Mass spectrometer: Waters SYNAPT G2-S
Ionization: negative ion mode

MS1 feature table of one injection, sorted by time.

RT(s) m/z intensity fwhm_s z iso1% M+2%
453 163.034 2.0e3 19 - - -
453 464.182 1.9e3 5 - - -
453 564.252 7.4e2 7 - - -
453 241.145 4.1e2 6 - - -
453 457.150 4.0e2 11 - - -
454 568.331 2.3e3 4 - - -
454 530.185 1.3e3 4 1 30 -
454 391.212 7.3e2 10 - - -
454 301.120 7.0e2 6 - - -
454 790.547 6.5e2 11 - - -
454 223.134 5.5e2 42 - - -
454 461.216 4.4e2 13 - - -
455 301.202 1.2e3 4 - - -
455 325.059 1.1e3 9 - - -
455 346.196 9.1e2 8 - - -
455 310.109 8.0e2 4 - - -
455 323.184 5.8e2 4 - - -
455 345.170 4.8e2 8 - - -
456 267.114 3.4e3 5 - - -
456 293.087 2.7e3 8 - - -
456 911.476 2.0e3 8 1 42 -
456 955.502 1.4e3 7 1 74 30
456 465.209 1.2e3 4 - - -
456 341.004 6.1e2 3 - - -
456 465.144 5.8e2 4 - - -
456 633.409 5.7e2 6 - - -
456 399.190 4.5e2 13 - - -
457 515.122 3.0e3 4 - - -
457 423.234 2.2e3 3 - - -
457 207.139 6.9e2 5 - - -
457 613.335 6.7e2 6 - - -
457 829.570 5.5e2 14 - - -
457 586.301 4.4e2 4 - - -
458 489.208 2.4e3 4 - - -
458 325.158 2.1e3 5 - - -
458 999.531 1.3e3 6 1 64 -
458 611.216 6.4e2 7 - - -
458 498.266 5.3e2 9 - - -
458 881.605 4.2e2 11 - - -
458 910.553 4.1e2 17 - - -
459 515.300 2.4e3 5 1 39 29
459 281.140 8.3e2 21 - - -
459 512.227 6.8e2 4 - - -
459 838.558 5.3e2 29 - - -
460 532.289 3.4e3 3 - - -
460 169.087 1.4e3 6 - - -
460 1043.554 9.2e2 6 - - -
460 403.248 9.0e2 5 - - -
460 279.233 8.8e2 32 - - -
460 431.228 7.7e2 7 - - -
460 647.344 7.0e2 4 - - -
460 125.098 6.5e2 5 - - -
460 237.075 5.8e2 8 - - -
460 680.234 4.8e2 7 - - -
460 527.268 4.7e2 6 - - -
461 757.410 2.3e3 4 - - -
461 613.302 1.7e3 5 - - -
461 368.081 8.4e2 7 - - -
461 887.568 5.7e2 9 - - -
461 298.120 5.3e2 16 - - -
461 546.278 4.8e2 16 - - -
461 711.404 4.0e2 10 - - -
463 72.993 2.4e3 4 - - -
463 195.139 1.3e3 5 - - -
463 287.223 1.2e3 5 - - -
464 555.180 3.6e3 5 - - -
464 661.359 2.2e3 6 1 35 -
464 423.176 1.7e3 3 - - -
464 463.232 1.3e3 5 - - -
464 485.327 1.2e3 4 - - -
464 373.200 9.2e2 7 - - -
464 1087.580 8.2e2 6 1 42 -
464 427.211 8.2e2 6 - - -
464 535.258 7.9e2 4 - - -
464 856.507 7.5e2 24 - - -
464 729.345 7.4e2 13 - - -
464 553.314 6.3e2 4 - - -
464 1131.606 5.4e2 7 - - -
465 229.145 3.1e3 7 - - -
465 782.489 1.2e3 6 - - -
465 502.293 6.3e2 31 - - -
465 207.103 5.7e2 11 - - -
465 349.204 4.7e2 9 - - -
465 211.134 4.7e2 5 - - -
465 786.528 4.2e2 40 1 56 -
466 459.165 1.4e3 5 - - -
466 983.626 9.7e2 7 - - -
466 393.228 9.4e2 11 - - -
466 417.190 8.8e2 7 - - -
466 838.564 4.8e2 6 - - -
466 237.115 4.4e2 10 - - -
466 461.215 4.3e2 10 - - -
467 647.379 3.2e3 4 1 47 -
467 235.134 3.1e3 4 - - -
467 489.207 1.6e3 5 - - -
467 357.205 1.3e3 4 - - -
467 263.131 1.1e3 9 - - -
467 373.167 7.9e2 10 - - -
467 557.198 6.6e2 5 - - -
467 179.072 6.0e2 5 - - -
468 261.114 1.3e3 4 - - -
468 469.253 6.1e2 13 - - -
469 485.291 1.3e3 7 - - -
469 766.537 1.1e3 16 - - -
469 454.227 6.7e2 4 - - -
469 277.109 4.8e2 16 - - -
470 337.127 3.9e3 4 - - -
470 386.130 1.8e3 6 1 35 -
470 309.082 8.7e2 7 - - -
470 341.154 4.7e2 4 - - -
470 444.135 4.3e2 8 - - -
471 813.551 1.9e3 7 - - -
471 299.142 8.3e2 9 - - -
471 395.213 5.7e2 15 - - -
471 783.504 5.1e2 10 - - -
471 385.221 4.9e2 7 - - -
471 371.156 4.5e2 27 - - -
471 632.318 4.4e2 19 - - -
472 333.207 3.9e3 5 - - -
472 679.228 3.2e3 5 - - -
472 537.238 2.8e3 4 - - -
472 503.267 2.8e3 4 - - -
472 267.114 2.0e3 5 - - -
472 782.490 1.9e3 4 - - -
472 747.216 1.4e3 4 - - -
472 213.150 1.3e3 5 - - -
472 244.137 1.2e3 8 - - -
472 954.539 5.6e2 13 - - -
472 832.606 5.1e2 13 - - -
472 811.528 4.4e2 13 - - -
474 571.266 1.7e3 5 - - -
474 221.082 1.1e3 5 - - -
474 856.511 6.5e2 10 - - -
475 350.199 1.5e3 3 - - -
475 636.252 8.9e2 31 - - -
475 397.220 7.3e2 12 - - -
475 199.134 5.8e2 7 - - -
475 316.633 4.0e2 27 - - -
476 467.229 2.6e3 4 - - -
476 349.201 1.5e3 4 - - -
476 327.218 1.0e3 11 - - -
476 805.579 6.2e2 9 - - -
476 872.558 5.7e2 12 - - -
476 538.317 5.5e2 11 - - -
476 395.243 4.9e2 11 - - -
476 367.213 4.6e2 37 - - -
476 520.909 4.6e2 7 - - -
476 393.138 4.5e2 31 - - -
476 247.099 4.0e2 4 - - -
477 714.506 1.2e3 10 - - -
477 382.081 9.6e2 7 - - -
477 356.153 6.7e2 4 - - -
478 511.256 3.0e3 4 - - -
478 361.166 1.5e3 3 - - -
478 808.509 8.0e2 24 - - -
478 285.117 6.6e2 5 - - -
478 485.290 5.2e2 4 - - -
478 473.093 5.0e2 8 - - -
478 395.207 4.7e2 30 - - -
478 405.107 4.3e2 7 - - -
478 612.332 4.2e2 13 1 47 -
479 183.139 1.3e3 4 - - -
479 569.309 1.0e3 4 - - -
479 480.313 5.3e2 10 - - -
479 307.102 5.2e2 12 - - -
479 355.050 4.6e2 5 - - -
480 555.281 3.3e3 4 1 33 -
480 541.239 3.0e3 4 - - -
480 337.119 2.6e3 11 1 20 -
480 540.333 9.4e2 5 - - -
480 227.129 8.5e2 5 - - -
480 153.092 8.0e2 8 - - -
480 489.174 4.9e2 6 - - -
481 856.515 5.2e2 13 - - -
481 551.261 4.8e2 11 - - -
482 643.333 3.8e3 4 - - -
482 1009.497 3.4e3 5 - - -
482 374.188 1.9e3 5 - - -
482 441.225 1.4e3 7 - - -
482 418.178 1.3e3 6 - - -
482 291.163 1.1e3 8 - - -
482 363.092 5.4e2 9 - - -
482 415.169 4.8e2 7 - - -
482 435.204 4.7e2 23 - - -
483 687.360 3.7e3 4 - - -
483 353.233 3.5e3 5 - - -
483 378.231 1.5e3 5 - - -
483 422.226 4.0e2 8 - - -
485 731.385 3.6e3 4 - - -
485 583.289 2.0e3 5 1 30 -
485 241.144 1.4e3 5 - - -
485 704.241 7.2e2 33 - - -
486 819.438 3.9e3 4 1 48 -
486 419.204 1.8e3 6 1 24 -
486 351.217 1.8e3 8 1 38 -
486 632.312 6.8e2 16 - - -
486 566.248 4.4e2 8 - - -
486 304.235 4.0e2 18 - - -
487 354.117 3.7e3 4 - - -
487 863.463 3.6e3 4 1 52 -
487 333.207 3.3e3 4 - - -
487 673.531 5.5e2 10 - - -
487 656.320 4.2e2 17 - - -
487 762.564 4.0e2 19 - - -
488 907.489 3.0e3 4 - - -
488 333.081 1.9e3 8 - - -
488 199.090 8.5e2 31 - - -
488 816.554 7.7e2 28 - - -
488 859.686 5.3e2 30 - - -
488 878.512 4.8e2 26 - - -
489 951.516 3.2e3 5 1 50 -
489 497.292 2.6e3 7 1 35 -
489 421.220 9.1e2 4 - - -
489 617.291 8.4e2 10 - - -
489 329.152 8.1e2 7 - - -
489 275.129 7.5e2 6 - - -
489 377.198 6.8e2 8 - - -
489 209.118 6.5e2 7 - - -
489 499.267 4.9e2 45 - - -
490 445.187 2.6e3 4 - - -
490 243.160 1.9e3 4 - - -
490 1083.592 1.3e3 4 - - -
490 377.232 1.2e3 6 - - -
490 769.554 7.8e2 11 - - -
490 689.559 7.7e2 9 - - -
490 351.073 7.4e2 9 - - -
490 313.158 5.6e2 9 - - -
490 445.220 4.8e2 7 - - -
490 894.547 4.2e2 18 - - -
490 925.499 4.0e2 27 - - -
491 609.225 3.7e3 3 - - -
491 811.530 1.9e3 4 1 76 -
491 901.507 6.5e2 8 - - -
491 341.189 6.5e2 6 - - -
491 817.655 5.8e2 29 - - -
491 589.333 4.4e2 20 - - -
492 593.270 2.6e3 8 1 44 -
492 795.451 1.8e3 4 - - -
492 225.149 9.1e2 7 - - -
492 715.509 8.1e2 14 - - -
492 774.532 6.0e2 24 - - -
492 329.057 5.6e2 4 - - -
492 713.311 4.9e2 12 - - -
492 874.482 4.3e2 10 - - -
492 816.518 4.1e2 8 - - -
493 485.285 1.4e3 9 - - -
493 263.086 9.7e2 6 - - -
493 480.307 9.0e2 20 - - -
493 600.227 8.4e2 10 - - -
493 856.503 7.6e2 11 - - -
493 545.265 6.9e2 12 - - -
493 371.154 4.3e2 10 - - -
493 926.510 4.1e2 17 - - -
494 859.529 1.8e3 16 - - -
494 872.546 6.0e2 15 - - -
494 806.489 5.7e2 24 - - -
494 833.606 5.7e2 13 - - -
496 659.343 3.3e3 4 - - -
496 267.096 2.4e3 5 - - -
496 397.259 9.5e2 6 - - -
496 489.175 9.4e2 7 - - -
496 162.026 7.7e2 6 - - -
496 261.150 6.6e2 8 - - -
496 832.508 6.4e2 21 - - -
496 862.551 5.1e2 22 - - -
496 552.307 5.1e2 13 - - -
497 343.227 1.7e3 5 - - -
497 495.261 1.6e3 4 - - -
497 1115.881 1.5e3 6 - - -
497 813.539 1.1e3 8 1 69 -
497 621.291 1.0e3 9 - - -
497 447.236 9.2e2 6 - - -
497 379.249 9.1e2 6 - - -
497 412.109 8.6e2 6 - - -
497 537.249 7.2e2 9 - - -
498 617.294 3.4e3 4 - - -
498 816.569 2.7e3 5 1 33 28
498 1113.870 2.7e3 4 - - -
498 453.284 2.6e3 4 - - -
498 465.238 2.0e3 4 - - -
498 792.554 9.6e2 6 - - -
498 499.305 7.9e2 4 - - -
499 683.252 2.0e3 7 - - -
499 611.240 2.0e3 4 1 33 -
499 297.618 7.2e2 20 - - -
499 358.143 7.0e2 12 - - -
499 399.186 6.9e2 27 - - -
499 503.293 4.4e2 13 - - -
500 473.180 1.1e3 10 - - -
500 380.219 5.9e2 11 - - -
501 729.344 3.0e3 4 - - -
501 553.314 2.1e3 4 1 29 -
501 263.168 1.8e3 9 - - -
501 523.229 1.2e3 4 - - -
501 305.124 7.8e2 17 - - -
501 951.518 5.9e2 7 - - -
501 685.266 5.1e2 8 - - -
502 307.158 2.4e3 5 - - -
502 388.205 1.2e3 5 - - -
502 873.545 1.0e3 8 - - -
502 539.300 8.8e2 15 - - -
502 305.179 8.8e2 8 - - -
502 777.550 6.4e2 21 - - -
503 498.930 3.1e3 4 - - -
503 1097.874 3.0e3 4 - - -
503 491.298 2.9e3 4 - - -
503 357.141 2.8e3 24 - - -
503 667.260 2.5e3 4 1 27 -
503 841.503 1.4e3 4 - - -
503 379.123 1.3e3 43 - - -
503 772.521 8.7e2 4 - - -
503 735.247 7.9e2 4 - - -
503 521.255 6.1e2 4 - - -
503 538.314 5.8e2 39 - - -
503 389.207 5.5e2 4 - - -
503 725.354 5.4e2 11 - - -
503 820.521 5.0e2 11 - - -
503 697.392 5.0e2 12 - - -
503 701.352 4.9e2 8 - - -
503 297.615 4.0e2 16 - - -
504 379.215 2.2e3 14 - - -
504 593.254 1.5e3 4 - - -
504 307.194 1.3e3 11 - - -
504 872.560 9.2e2 6 - - -
504 811.521 6.5e2 10 1 71 -
504 862.545 5.9e2 5 - - -
504 753.370 5.5e2 8 - - -
504 540.302 5.4e2 6 - - -
505 149.061 2.2e3 9 - - -
505 467.241 1.8e3 7 1 31 -
505 445.186 1.2e3 5 - - -
505 326.141 1.1e3 6 - - -
505 648.340 6.0e2 11 - - -
507 505.256 3.7e3 5 1 26 -
507 315.196 3.2e3 6 - - -
507 401.194 2.6e3 7 - - -
507 333.207 2.3e3 13 - - -
507 271.207 2.1e3 5 - - -
507 1067.538 1.5e3 5 1 50 -
507 333.081 1.4e3 7 - - -
507 871.527 9.2e2 12 - - -
507 596.321 8.5e2 10 - - -
507 801.546 5.0e2 11 - - -
507 542.289 4.0e2 8 - - -
508 339.074 3.8e3 7 - - -
508 353.233 2.1e3 6 - - -
508 695.322 1.1e3 6 - - -
508 589.333 7.0e2 40 - - -
508 862.561 6.9e2 23 - - -
508 705.554 6.4e2 46 - - -
508 660.253 6.4e2 70 - - -
509 384.221 3.9e3 7 1 26 -
509 377.234 2.6e3 8 1 34 -
509 567.293 2.1e3 4 - - -
509 938.532 9.2e2 45 - - -
509 1022.709 8.2e2 4 1 88 -
509 291.163 5.7e2 7 - - -
509 761.533 4.2e2 11 - - -
510 739.509 1.5e3 24 - - -
510 747.501 1.0e3 9 - - -
510 428.140 6.9e2 7 - - -
510 541.256 5.3e2 20 - - -
510 783.499 5.1e2 23 - - -
510 704.241 4.9e2 13 - - -
510 817.574 4.8e2 7 - - -
510 633.323 4.5e2 18 - - -
510 728.241 4.3e2 10 - - -
510 632.353 4.2e2 5 - - -
511 663.276 3.8e3 5 1 38 -
511 711.275 1.5e3 4 - - -
511 433.214 1.1e3 4 - - -
511 926.509 5.7e2 22 - - -
511 194.906 5.0e2 29 - - -
511 639.294 4.9e2 5 - - -
511 552.266 4.3e2 10 - - -
511 808.385 4.2e2 10 - - -
512 339.184 3.3e3 5 - - -
512 293.177 3.2e3 5 - - -
512 221.155 2.8e3 4 - - -
512 349.058 2.4e3 8 - - -
512 823.250 2.3e3 4 - - -
512 755.262 1.8e3 4 - - -
512 779.562 6.2e2 22 - - -
512 473.279 6.0e2 10 - - -
512 939.536 5.2e2 21 - - -
512 152.996 5.0e2 13 - - -
512 179.066 4.0e2 17 - - -
513 557.272 1.9e3 4 - - -
513 313.238 1.2e3 4 - - -
513 636.253 9.0e2 23 - - -
513 842.504 4.3e2 10 - - -
514 518.254 1.1e3 8 - - -
514 365.140 5.9e2 9 - - -
514 662.271 5.5e2 7 - - -
514 766.579 4.8e2 19 - - -
515 631.309 3.5e3 5 1 43 -
515 470.260 3.4e3 11 - - -
515 281.139 3.1e3 5 - - -
515 542.253 1.4e3 7 - - -
515 735.352 9.7e2 7 - - -
